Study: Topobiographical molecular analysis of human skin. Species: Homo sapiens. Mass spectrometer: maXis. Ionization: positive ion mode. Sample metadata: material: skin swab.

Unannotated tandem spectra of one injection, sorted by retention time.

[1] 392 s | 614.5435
119.0863:23 133.0816:36 177.1136:49 221.1381:24 233.0677:27 251.0815:40 265.1600:29 337.1083:25 415.2559:32 499.3571:40 595.4330:36 597.4544:100 598.4559:84 612.4695:58

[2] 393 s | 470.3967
362.2170:13 371.2347:10 373.2099:14 451.3622:13 454.3468:9 461.8355:100 462.3370:21 462.8394:13 464.3132:43 464.8177:20 465.3134:16 468.2944:10 468.3868:14 468.7943:12

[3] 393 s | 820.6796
124.0826:29 133.0820:100 219.1220:43 257.2525:40 301.2754:37 309.1815:30 315.2846:40 353.2155:37 635.3790:33 751.5121:33 803.5702:77 804.5790:67 817.5806:91 818.5970:33

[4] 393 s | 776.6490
133.0855:25 177.1091:22 178.1152:13 221.1353:19 257.2452:12 265.1620:14 309.1932:11 315.2899:12 503.3080:11 759.5428:100 760.5505:23 761.5499:14 773.5639:28 774.5643:27

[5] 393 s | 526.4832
133.0856:15 177.1118:36 194.1626:10 221.1366:23 277.1027:10 315.2918:15 327.2027:42 406.2490:15 436.7608:12 494.3070:10 507.3850:11 509.4017:100 510.4113:19 524.4096:18

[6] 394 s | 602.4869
133.0869:38 155.0975:16 209.1530:16 233.0774:21 261.1045:22 365.1327:100 367.1395:19 381.0913:19 517.3672:22 518.3798:17 593.9197:39 594.4131:59 596.3951:34 600.4621:18

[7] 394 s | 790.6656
133.0846:39 177.1121:27 221.1347:13 222.1361:10 265.1674:10 266.1711:9 271.2585:11 485.2924:15 591.3624:25 729.5400:12 773.5579:100 774.5640:24 775.5646:12 788.5573:13

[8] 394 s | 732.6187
133.0855:48 177.1116:57 221.1349:37 257.2433:17 265.1608:15 271.2625:14 301.2710:32 315.2942:18 397.2380:25 547.3353:21 715.5182:100 716.5198:46 729.5303:67 730.5297:30

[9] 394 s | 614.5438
117.0885:12 133.0846:26 177.1114:31 219.1207:13 221.1398:22 265.1622:17 271.2635:13 309.1907:15 337.0988:19 415.2567:31 597.4576:100 598.4593:56 599.4760:15 612.9016:14

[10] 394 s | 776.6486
177.1125:36 183.2089:30 221.1376:31 265.1685:29 301.2665:21 309.1956:21 315.2857:21 353.2149:36 459.2672:22 591.3490:20 759.5409:49 760.5473:23 773.5580:100 774.5656:47

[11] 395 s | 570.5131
133.0863:23 177.1125:19 221.1377:13 243.1504:7 271.2615:8 309.1912:8 371.2310:19 372.2322:14 465.3788:6 538.8422:7 553.4296:100 554.4342:29 555.4327:9 568.4462:8

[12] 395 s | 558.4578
133.0860:30 163.0767:10 177.1125:16 254.1422:9 289.1618:10 458.7877:13 521.3589:11 549.8883:100 550.3913:43 550.8880:16 552.3640:36 552.8638:23 555.3369:11 556.4409:18
